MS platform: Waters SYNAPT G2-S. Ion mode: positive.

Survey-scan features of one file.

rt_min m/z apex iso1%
12.16 802.5318 1.9e4 -
12.16 397.1610 1.3e4 29
12.16 303.2309 1.2e4 -
12.16 357.1687 1.2e4 -
12.16 383.2177 8.9e3 -
12.25 500.2749 6.9e5 -
12.25 565.3073 1.5e5 -
12.25 490.2883 6.5e4 -
12.25 476.2764 3.1e4 25
12.25 472.3394 2.6e4 -
12.25 463.3028 1.7e4 -
12.25 399.3272 1.1e4 -
12.25 221.0807 8.8e3 -
12.25 466.2962 8.8e3 -
12.31 518.3216 1.0e6 26
12.31 540.3035 2.2e5 -
12.31 425.3440 1.2e5 -
12.31 239.0914 8.7e3 -
12.39 494.3225 6.5e6 -
12.39 516.3038 7.6e5 -
12.39 476.3114 2.8e5 -
12.39 688.3423 2.0e5 -
12.39 458.2341 1.8e4 -
12.39 666.3501 1.7e4 -
12.45 361.2730 7.1e5 -
12.45 524.2725 1.5e5 -
12.45 203.1793 1.5e4 -
12.45 482.3221 1.1e4 -
12.45 538.3477 8.9e3 -
12.52 526.2906 1.4e6 28
12.52 385.2723 1.4e5 25
12.52 548.2718 9.8e4 -
12.60 520.3388 8.7e6 50
12.60 544.3374 1.6e6 28
12.60 502.3272 6.5e5 26
12.60 542.3193 4.6e5 25
12.60 104.1069 2.2e5 -
12.60 483.2463 7.3e4 -
12.60 660.4858 6.1e4 -
12.60 704.5119 4.9e4 -
